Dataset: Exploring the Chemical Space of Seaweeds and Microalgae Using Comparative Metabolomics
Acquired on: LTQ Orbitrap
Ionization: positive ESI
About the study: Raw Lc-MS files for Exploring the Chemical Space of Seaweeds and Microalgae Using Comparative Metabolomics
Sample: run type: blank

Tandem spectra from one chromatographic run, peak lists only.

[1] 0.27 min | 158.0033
peaks = [(158.0031, 999), (106.9923, 362), (125.0027, 144), (97.0080, 126), (78.9972, 105), (71.0168, 60), (148.9268, 57), (131.9347, 52), (130.0084, 50), (137.8306, 49)]

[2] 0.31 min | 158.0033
peaks = [(158.0032, 999), (106.9922, 377), (97.0079, 146), (78.9973, 132), (125.0030, 127), (60.0381, 60), (111.0652, 59), (117.8878, 55), (118.1143, 54), (117.9752, 52)]

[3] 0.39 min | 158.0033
peaks = [(158.0031, 999), (106.9922, 356), (125.0028, 199), (97.0076, 107), (78.9974, 104), (143.8118, 60), (118.8912, 55), (136.1015, 52), (80.0352, 47), (128.8501, 43)]

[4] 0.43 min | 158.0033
peaks = [(158.0033, 999), (106.9923, 324), (125.0031, 120), (97.0080, 117), (78.9974, 83), (130.0085, 67), (143.8201, 59), (140.8250, 45), (76.9853, 44), (155.0118, 43)]

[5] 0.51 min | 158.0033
peaks = [(158.0031, 999), (106.9922, 309), (125.0028, 137), (97.0079, 109), (78.9972, 89), (125.8586, 59), (101.9722, 53), (153.9659, 52), (130.0081, 51), (75.1093, 48)]

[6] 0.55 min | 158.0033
peaks = [(158.0031, 999), (106.9922, 446), (125.0029, 164), (97.0079, 145), (130.8533, 61), (123.1453, 61), (51.9273, 55), (124.0309, 53), (116.1400, 52), (61.0613, 49)]

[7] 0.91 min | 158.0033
peaks = [(158.0031, 999), (106.9923, 336), (97.0076, 152), (125.0027, 152), (78.9975, 115), (125.8421, 56), (64.0307, 51), (147.0013, 51), (92.9508, 46), (52.9128, 45)]

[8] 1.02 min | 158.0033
peaks = [(158.0032, 999), (106.9923, 347), (125.0028, 151), (97.0077, 150), (78.9974, 95), (130.0084, 81), (128.0142, 53), (88.9754, 47), (56.0307, 45)]

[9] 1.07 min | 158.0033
peaks = [(158.0031, 999), (106.9922, 336), (125.0029, 124), (78.9974, 110), (69.9297, 65), (136.1085, 55), (135.0456, 55), (77.9556, 52), (64.8926, 52), (84.0042, 47)]

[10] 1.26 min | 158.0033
peaks = [(158.0031, 999), (106.9923, 295), (125.0028, 160), (97.0080, 126), (78.9972, 117), (155.1427, 67), (133.1623, 65), (146.9667, 59), (125.9801, 58), (78.8815, 56)]

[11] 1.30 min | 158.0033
peaks = [(158.0032, 999), (106.9923, 371), (125.0029, 190), (78.9972, 112), (97.0080, 95), (130.0082, 58), (61.0504, 48), (136.9836, 46)]

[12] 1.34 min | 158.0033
peaks = [(158.0031, 999), (106.9922, 350), (125.0030, 155), (97.0079, 135), (78.9972, 98), (77.9465, 55), (126.8939, 52), (131.8989, 51), (121.0213, 50), (143.1010, 49)]

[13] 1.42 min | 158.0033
peaks = [(158.0031, 999), (106.9921, 351), (125.0031, 180), (97.0078, 137), (78.9972, 130), (108.0534, 63), (100.1347, 55), (100.8542, 55), (74.0767, 53), (155.9258, 52)]

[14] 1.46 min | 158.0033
peaks = [(158.0032, 999), (106.9923, 425), (125.0029, 151), (78.9972, 151), (97.0080, 137), (152.8040, 62), (125.8492, 61), (96.8863, 59), (115.9001, 56), (156.0750, 55)]

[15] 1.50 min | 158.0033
peaks = [(158.0031, 999), (106.9922, 323), (125.0027, 172), (78.9973, 118), (97.0079, 98), (131.9857, 62), (138.1667, 58), (53.9329, 53), (113.0526, 52), (98.0097, 50)]

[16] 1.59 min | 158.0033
peaks = [(158.0031, 999), (106.9922, 389), (125.0029, 179), (78.9972, 115), (97.0077, 112), (120.9516, 52), (91.0194, 51), (89.8835, 51), (61.9503, 49), (113.9156, 48)]

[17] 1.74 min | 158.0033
peaks = [(158.0031, 999), (106.9923, 362), (97.0079, 143), (125.0027, 137), (78.9974, 83), (91.0205, 67), (125.8585, 64), (130.0072, 59), (125.8278, 53), (128.9563, 51)]

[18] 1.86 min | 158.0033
peaks = [(158.0031, 999), (106.9924, 343), (97.0078, 160), (125.0030, 158), (78.9971, 76), (125.9421, 56), (80.8994, 56), (93.9077, 54), (80.0044, 52), (126.8882, 51)]

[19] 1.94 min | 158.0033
peaks = [(158.0031, 999), (106.9923, 365), (125.0026, 162), (97.0080, 143), (78.9970, 78), (50.9393, 67), (149.8469, 57), (78.0317, 52), (125.8509, 51), (113.1554, 49)]

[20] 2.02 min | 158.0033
peaks = [(158.0032, 999), (106.9923, 285), (125.0029, 149), (78.9971, 143), (97.0078, 101), (143.8187, 78), (101.1004, 62), (80.9746, 59), (148.1646, 59), (120.9325, 59)]

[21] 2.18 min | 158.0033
peaks = [(158.0033, 999), (106.9923, 455), (97.0080, 185), (78.9972, 127), (125.0031, 125), (72.9012, 71), (153.0928, 64), (57.9263, 64), (96.0157, 61), (108.9268, 59)]

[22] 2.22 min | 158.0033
peaks = [(158.0031, 999), (106.9922, 365), (125.0025, 197), (97.0079, 147), (78.9972, 103), (151.8660, 60), (148.0419, 58), (80.9312, 51), (150.0299, 48)]

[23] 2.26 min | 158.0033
peaks = [(158.0031, 999), (106.9922, 406), (125.0028, 173), (78.9972, 148), (97.0078, 142), (71.0167, 76), (109.1049, 58), (152.0334, 57), (143.8221, 56), (88.0074, 52)]

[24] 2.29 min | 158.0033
peaks = [(158.0032, 999), (106.9924, 340), (125.0028, 139), (78.9971, 123), (97.0078, 92), (118.0801, 56), (109.1134, 46)]

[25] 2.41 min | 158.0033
peaks = [(158.0032, 999), (106.9922, 344), (78.9970, 143), (97.0079, 119), (125.0026, 107), (113.9343, 72), (71.0167, 63), (76.0016, 58), (73.0349, 53), (73.0424, 51)]

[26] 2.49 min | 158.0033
peaks = [(158.0031, 999), (106.9922, 370), (97.0078, 155), (125.0029, 135), (78.9974, 93), (133.1786, 66), (54.0322, 61), (137.0260, 58), (53.9943, 57), (75.8893, 56)]

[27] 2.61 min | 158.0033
peaks = [(158.0032, 999), (106.9923, 386), (125.0030, 133), (97.0080, 84), (78.9971, 71), (53.9141, 55), (114.0500, 53), (101.0155, 53), (146.0155, 52), (58.9933, 48)]

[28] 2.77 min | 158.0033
peaks = [(158.0029, 999), (106.9922, 380), (125.0025, 196), (97.0079, 156), (78.9971, 90), (128.9807, 70), (62.9053, 66), (51.9072, 61), (137.8890, 57), (103.0926, 56)]

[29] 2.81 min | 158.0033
peaks = [(158.0031, 999), (106.9922, 393), (125.0029, 167), (97.0078, 148), (78.9970, 90), (67.0699, 53), (61.9973, 51), (74.0249, 51), (80.0644, 49), (81.0778, 49)]

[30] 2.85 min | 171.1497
peaks = [(171.1494, 999), (89.0711, 173), (88.0242, 62), (144.9603, 60), (117.9079, 56), (97.1186, 55), (151.9639, 55), (106.8814, 54), (114.1299, 53), (91.1127, 53)]

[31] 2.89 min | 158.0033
peaks = [(158.0031, 999), (106.9923, 282), (97.0077, 124), (125.0028, 119), (78.9972, 100), (70.0100, 70), (151.9815, 53), (93.9252, 49), (89.0392, 48), (120.8838, 47)]

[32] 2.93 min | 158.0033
peaks = [(158.0031, 999), (106.9922, 448), (125.0028, 131), (97.0078, 109), (78.9971, 102), (111.0582, 77), (136.1219, 71), (137.0609, 58), (85.0770, 53)]

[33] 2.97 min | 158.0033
peaks = [(158.0032, 999), (106.9923, 433), (125.0026, 175), (97.0077, 141), (78.9971, 87), (65.9067, 76), (71.0012, 60), (143.8112, 60), (106.0267, 59), (69.9967, 54)]

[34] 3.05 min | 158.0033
peaks = [(158.0031, 999), (106.9922, 348), (78.9972, 123), (125.0027, 102), (97.0079, 96), (79.0224, 62), (140.1244, 60), (68.0755, 51), (85.0427, 46), (99.9987, 44)]

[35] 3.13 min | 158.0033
peaks = [(158.0033, 999), (106.9923, 283), (125.0030, 182), (97.0078, 87), (78.9972, 77), (111.9031, 59), (67.0321, 52), (79.0179, 50), (94.9191, 48), (101.9850, 46)]

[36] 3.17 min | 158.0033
peaks = [(158.0032, 999), (106.9923, 360), (125.0027, 175), (97.0080, 98), (78.9975, 81), (76.9468, 68), (97.8555, 61), (143.8123, 60), (100.9228, 59), (70.9004, 58)]

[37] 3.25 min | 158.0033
peaks = [(158.0031, 999), (106.9922, 356), (125.0028, 167), (97.0080, 105), (130.0083, 70), (55.9292, 63), (71.0413, 62), (64.9788, 51), (65.0418, 50), (101.9563, 49)]

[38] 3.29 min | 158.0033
peaks = [(158.0030, 999), (106.9923, 345), (125.0028, 211), (97.0079, 155), (78.9974, 82), (56.9332, 68), (116.9372, 61), (81.0506, 61), (141.0730, 60), (130.0947, 60)]

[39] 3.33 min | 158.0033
peaks = [(158.0031, 999), (106.9922, 381), (125.0027, 180), (97.0077, 147), (78.9970, 83), (110.9262, 66), (67.0833, 63), (113.9536, 62), (81.9535, 61), (128.1393, 58)]

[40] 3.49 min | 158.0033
peaks = [(158.0032, 999), (106.9923, 289), (125.0027, 202), (97.0080, 159), (78.9973, 105), (79.9443, 72), (107.0293, 66), (109.1158, 66), (75.0719, 63), (50.9785, 60)]

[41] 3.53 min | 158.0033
peaks = [(158.0031, 999), (106.9923, 315), (125.0030, 170), (78.9972, 108), (97.0083, 85), (51.0042, 63), (133.0364, 57), (110.1041, 53), (100.8985, 53), (95.8742, 51)]

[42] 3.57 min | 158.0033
peaks = [(158.0030, 999), (106.9922, 438), (97.0078, 185), (78.9973, 122), (145.0767, 87), (100.9627, 83), (63.9220, 79), (78.9379, 73), (69.9607, 63)]

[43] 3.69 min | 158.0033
peaks = [(158.0032, 999), (106.9924, 351), (125.0028, 176), (97.0079, 153), (78.9972, 80), (119.0614, 59), (105.0376, 59), (53.9605, 58), (71.0172, 57), (112.0627, 56)]

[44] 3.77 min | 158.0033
peaks = [(158.0031, 999), (106.9922, 246), (78.9973, 136), (125.0030, 110), (97.0080, 93), (124.0880, 70), (146.1164, 64), (132.0430, 63), (70.0696, 60), (98.8894, 57)]

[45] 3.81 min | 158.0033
peaks = [(158.0032, 999), (106.9924, 309), (125.0031, 115), (78.9972, 87), (97.0076, 83), (65.9430, 69), (98.0233, 59), (77.0582, 56)]

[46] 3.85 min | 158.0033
peaks = [(158.0032, 999), (106.9923, 314), (125.0031, 197), (97.0080, 174), (78.9974, 142), (92.1184, 68), (155.9345, 65), (137.8164, 65), (95.9672, 62), (65.9837, 62)]

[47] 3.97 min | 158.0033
peaks = [(158.0031, 999), (106.9923, 375), (97.0079, 158), (125.0030, 133), (78.9972, 108), (142.1818, 77), (133.1700, 71), (109.9656, 69), (71.0832, 67), (79.0221, 61)]

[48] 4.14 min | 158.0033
peaks = [(158.0032, 999), (106.9923, 355), (97.0078, 130), (125.0029, 120), (78.9972, 94), (105.9937, 72), (71.0170, 69), (145.1395, 68), (97.1006, 63), (125.9586, 54)]

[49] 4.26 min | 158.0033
peaks = [(158.0032, 999), (106.9923, 315), (125.0030, 143), (97.0081, 103), (130.0082, 69), (60.0700, 65), (147.9435, 64), (52.0192, 50)]

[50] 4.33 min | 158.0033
peaks = [(158.0031, 999), (106.9922, 414), (125.0029, 139), (80.9869, 75), (98.9389, 64), (76.0148, 61), (79.0885, 60), (147.0995, 60), (87.0984, 58), (143.8893, 57)]

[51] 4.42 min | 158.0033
peaks = [(158.0031, 999), (106.9923, 321), (125.0030, 121), (97.0078, 110), (78.9974, 82), (132.0092, 63), (85.9884, 55), (70.0459, 55), (55.8927, 45)]

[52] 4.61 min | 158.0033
peaks = [(158.0032, 999), (106.9923, 353), (78.9973, 113), (125.0031, 96), (94.8958, 77), (80.0172, 77), (110.9151, 73), (73.9369, 71), (55.9776, 70), (71.0458, 67)]

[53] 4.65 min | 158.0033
peaks = [(158.0032, 999), (106.9922, 376), (125.0028, 188), (97.0078, 148), (78.9973, 117), (55.0315, 71), (120.0092, 68), (152.8788, 63), (154.1209, 58), (62.9583, 54)]

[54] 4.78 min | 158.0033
peaks = [(158.0031, 999), (106.9923, 333), (125.0026, 148), (97.0078, 99), (133.0637, 79), (148.0241, 68), (131.8766, 67), (92.1130, 65), (76.9255, 64), (55.9613, 63)]

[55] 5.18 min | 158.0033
peaks = [(158.0031, 999), (106.9923, 279), (125.0029, 123), (97.0080, 76), (78.9975, 74), (57.0624, 56), (137.8340, 55), (148.8432, 54), (63.9313, 53), (54.0693, 53)]

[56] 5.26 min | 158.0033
peaks = [(158.0031, 999), (106.9922, 340), (125.0026, 151), (97.0078, 121), (151.1634, 81), (109.0545, 68), (106.0935, 65), (67.9329, 64), (102.9039, 64), (65.0204, 62)]

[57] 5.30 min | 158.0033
peaks = [(158.0030, 999), (106.9923, 350), (97.0078, 146), (125.0029, 143), (108.8883, 80), (86.8714, 76), (148.9343, 71), (62.0444, 70), (126.1281, 66), (65.0942, 65)]

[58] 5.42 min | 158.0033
peaks = [(158.0033, 999), (106.9924, 279), (78.9972, 164), (125.0031, 150), (97.0081, 111), (156.1408, 67), (94.1103, 57), (134.0366, 56)]

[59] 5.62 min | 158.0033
peaks = [(158.0031, 999), (106.9922, 386), (97.0081, 130), (125.0031, 126), (78.9973, 125), (133.9088, 74), (125.1208, 73), (117.0554, 70), (74.9879, 68), (135.9152, 67)]

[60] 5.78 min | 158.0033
peaks = [(158.0031, 999), (106.9922, 290), (125.0030, 192), (78.9973, 96), (143.8154, 85), (97.0080, 72), (59.0254, 71), (125.8575, 71), (91.9661, 70), (88.9578, 59)]

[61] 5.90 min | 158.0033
peaks = [(158.0030, 999), (106.9923, 397), (125.0028, 118), (78.9974, 97), (91.0211, 90), (154.9696, 69), (66.9743, 68), (91.9108, 67), (54.9725, 64), (109.8830, 63)]

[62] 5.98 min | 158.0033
peaks = [(158.0032, 999), (106.9923, 290), (97.0081, 169), (125.0031, 118), (125.8587, 93), (78.9975, 87), (143.8177, 79), (130.0966, 71), (71.0175, 65), (59.9363, 63)]

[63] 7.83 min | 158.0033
peaks = [(158.0031, 999), (106.9922, 298), (97.0081, 92), (78.9969, 88), (122.0206, 77), (123.8827, 71), (79.8698, 68), (63.0456, 64), (78.9697, 63), (148.8389, 59)]

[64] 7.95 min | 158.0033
peaks = [(158.0032, 999), (106.9922, 237), (97.0079, 104), (125.0029, 79), (146.1604, 70), (86.9162, 58), (111.9101, 57), (57.9272, 56), (86.0987, 55), (66.9561, 52)]

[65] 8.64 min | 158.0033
peaks = [(158.0031, 999), (106.9920, 284), (97.0077, 129), (125.0026, 126), (134.9578, 102), (58.9487, 84), (103.0877, 80), (71.0878, 68), (56.8915, 59)]

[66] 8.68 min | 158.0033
peaks = [(158.0031, 999), (106.9924, 201), (97.0078, 110), (78.9971, 94), (129.8814, 75), (145.0742, 70), (53.9870, 67), (60.0279, 65), (63.0886, 58), (51.0219, 55)]

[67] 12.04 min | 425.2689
peaks = [(391.2843, 999), (204.7887, 328), (179.1070, 163), (284.0661, 155), (255.1386, 124), (204.8016, 100), (302.3662, 77), (204.7689, 69), (209.1326, 66), (402.0860, 65)]

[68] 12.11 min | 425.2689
peaks = [(391.2843, 999), (204.7871, 451), (284.0672, 247), (179.1072, 114), (258.2766, 98), (373.2787, 98), (255.1377, 95), (418.4874, 90), (274.2465, 84), (389.2457, 83)]

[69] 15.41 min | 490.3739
peaks = [(490.3737, 999), (391.2843, 771), (204.7933, 364), (284.0668, 203), (258.3066, 93), (472.4459, 86), (204.8123, 85), (302.3684, 83), (173.9077, 73), (143.8134, 64)]

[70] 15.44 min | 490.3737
peaks = [(490.3737, 999), (391.2843, 753), (204.7973, 325), (284.0675, 173), (418.4896, 93), (472.4376, 73), (274.2463, 66), (335.0246, 62), (197.2547, 49), (258.3039, 49)]

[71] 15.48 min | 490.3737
peaks = [(490.3735, 999), (391.2843, 799), (204.7881, 316), (284.0671, 156), (472.4474, 78), (204.8723, 68), (301.1566, 62), (258.1111, 62), (449.2059, 62), (389.4673, 57)]

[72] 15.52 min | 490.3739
peaks = [(490.3736, 999), (391.2843, 935), (204.7883, 507), (284.0662, 235), (204.8736, 100), (258.3079, 97), (249.8730, 92), (328.8565, 91), (472.4073, 86), (258.2815, 78)]

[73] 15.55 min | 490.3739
peaks = [(391.2843, 999), (204.7849, 470), (490.3739, 420), (284.0662, 201), (258.2874, 101), (198.9337, 96), (389.4299, 86), (258.2607, 81), (417.9967, 73), (472.4411, 72)]

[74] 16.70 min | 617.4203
peaks = [(391.2843, 999), (204.7908, 423), (284.0667, 249), (204.8757, 96), (258.2782, 96), (472.4417, 89), (418.4958, 77), (537.5331, 75), (530.4945, 73), (373.2875, 72)]

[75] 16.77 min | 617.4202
peaks = [(391.2843, 999), (204.7967, 358), (284.0672, 189), (204.7872, 104), (204.8814, 99), (258.2838, 86), (472.4577, 72), (161.1430, 66), (224.2282, 62), (190.2357, 60)]

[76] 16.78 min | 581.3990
peaks = [(391.2843, 999), (204.7937, 410), (284.0665, 261), (489.3350, 149), (581.3974, 115), (335.0405, 96), (204.8131, 89), (418.5066, 87), (258.3109, 87), (204.7723, 82)]

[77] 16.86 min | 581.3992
peaks = [(391.2843, 999), (204.7953, 398), (284.0669, 257), (389.4552, 134), (204.8064, 130), (418.4902, 128), (489.3383, 119), (472.4374, 106), (373.2832, 104), (204.7745, 102)]

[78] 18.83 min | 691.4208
peaks = [(391.2843, 999), (204.7947, 335), (284.0662, 205), (644.5295, 124), (472.4654, 118), (204.8152, 103), (335.0459, 89), (617.0914, 85), (373.3066, 82), (647.6996, 79)]

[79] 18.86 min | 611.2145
peaks = [(551.1927, 999), (534.1902, 796), (391.2843, 502), (204.7930, 233), (567.2261, 202), (284.0664, 107), (535.1963, 65), (389.4642, 56), (274.2563, 44), (373.2870, 36)]

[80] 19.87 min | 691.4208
peaks = [(391.2843, 999), (204.7903, 368), (284.0674, 214), (472.4614, 102), (204.8070, 93), (644.6767, 81), (671.7440, 80), (687.8939, 79), (342.8862, 76), (204.7714, 73)]

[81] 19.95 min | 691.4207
peaks = [(391.2843, 999), (204.7897, 359), (284.0675, 249), (418.4675, 97), (204.8086, 94), (472.4080, 83), (644.6870, 81), (335.0030, 80), (618.4796, 77), (258.2456, 72)]

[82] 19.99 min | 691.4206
peaks = [(391.2843, 999), (204.7921, 445), (284.0662, 237), (258.2745, 100), (204.8773, 96), (472.4730, 95), (537.5654, 91), (328.9191, 83), (587.8546, 78), (383.9907, 75)]

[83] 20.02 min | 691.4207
peaks = [(391.2843, 999), (204.7910, 377), (284.0670, 210), (418.4817, 97), (644.6738, 77), (472.4283, 73), (251.8273, 70), (264.9027, 63), (570.5881, 63), (581.0657, 62)]

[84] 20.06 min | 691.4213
peaks = [(391.2843, 999), (204.7898, 411), (284.0667, 174), (389.4800, 117), (472.4184, 93), (418.4733, 87), (537.5007, 81), (204.8743, 76), (258.7205, 69), (373.2672, 69)]

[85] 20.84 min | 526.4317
peaks = [(327.2017, 999), (391.2843, 636), (204.7919, 297), (284.0672, 175), (418.4557, 61), (472.4050, 55), (204.8118, 49), (294.1271, 49), (329.9348, 47), (319.6664, 46)]

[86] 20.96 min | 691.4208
peaks = [(391.2843, 999), (204.7929, 384), (284.0665, 278), (418.5008, 134), (472.4476, 108), (249.8897, 101), (644.6368, 93), (373.2940, 91), (204.8127, 89), (512.2094, 82)]

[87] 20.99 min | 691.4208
peaks = [(391.2843, 999), (204.7877, 383), (284.0671, 229), (550.0449, 87), (418.4748, 84), (472.4167, 79), (389.4607, 76), (204.8724, 75), (346.3500, 71), (389.8836, 63)]

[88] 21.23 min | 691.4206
peaks = [(391.2843, 999), (204.7903, 346), (284.0667, 226), (472.4162, 83), (204.8746, 81), (373.2649, 81), (389.4670, 80), (258.2439, 68), (258.3219, 59), (257.8918, 58)]

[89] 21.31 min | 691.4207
peaks = [(391.2843, 999), (204.7924, 352), (284.0668, 254), (472.4272, 130), (644.6118, 121), (204.7831, 106), (537.5197, 86), (368.3160, 75), (316.0439, 74), (526.9089, 71)]

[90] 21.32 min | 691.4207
peaks = [(391.2843, 999), (204.7892, 431), (284.0670, 200), (204.7992, 98), (537.5436, 94), (418.5037, 92), (644.6154, 86), (389.4720, 78), (204.7670, 77), (258.2223, 70)]

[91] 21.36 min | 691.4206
peaks = [(391.2843, 999), (204.7898, 332), (284.0671, 194), (204.7798, 89), (472.4315, 85), (656.8906, 69), (396.2028, 65), (254.8965, 61), (591.8823, 58), (258.2728, 56)]

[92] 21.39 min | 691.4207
peaks = [(391.2843, 999), (204.7916, 371), (284.0674, 230), (389.4746, 116), (537.5163, 89), (249.8793, 79), (644.6110, 73), (610.7450, 71), (258.2621, 70), (472.4250, 69)]

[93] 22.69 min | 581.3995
peaks = [(391.2843, 999), (204.7857, 434), (284.0670, 247), (389.4783, 118), (472.4710, 103), (373.3086, 101), (463.7699, 92), (204.8042, 69), (561.4235, 68), (336.9497, 65)]

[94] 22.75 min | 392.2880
peaks = [(204.7847, 999), (149.0237, 529), (284.0668, 522), (335.0379, 332), (150.0272, 255), (207.2665, 234), (204.8093, 205), (373.2992, 196), (322.7326, 182), (308.1282, 177)]

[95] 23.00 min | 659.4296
peaks = [(391.2843, 999), (204.7834, 399), (284.0663, 195), (644.6201, 106), (204.8005, 96), (418.4971, 94), (581.3849, 90), (258.2498, 85), (258.2719, 80), (537.5422, 74)]

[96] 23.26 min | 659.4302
peaks = [(391.2843, 999), (204.7879, 396), (284.0665, 237), (472.4801, 120), (617.1140, 98), (389.4613, 89), (204.8727, 80), (445.7356, 78), (644.6246, 77), (251.8070, 76)]

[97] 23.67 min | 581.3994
peaks = [(391.2843, 999), (204.7918, 390), (284.0658, 227), (251.1803, 174), (389.4780, 131), (418.4786, 121), (411.2677, 120), (355.2417, 115), (537.5117, 110), (204.7830, 106)]

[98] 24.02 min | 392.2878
peaks = [(204.7868, 999), (149.0237, 672), (284.0664, 555), (373.2650, 211), (249.8735, 208), (335.0088, 194), (328.9066, 186), (204.8716, 182), (302.3470, 180), (274.2356, 169)]

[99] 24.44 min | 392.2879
peaks = [(204.7903, 999), (284.0668, 532), (149.0237, 526), (150.0269, 180), (274.2391, 155), (283.7723, 145), (156.1010, 145), (360.2896, 141), (168.1194, 134), (269.3018, 133)]

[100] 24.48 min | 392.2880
peaks = [(204.7919, 999), (284.0667, 573), (149.0237, 543), (328.9057, 220), (258.3217, 190), (328.9659, 183), (323.9309, 155), (251.8163, 155), (274.2369, 151), (114.9376, 149)]
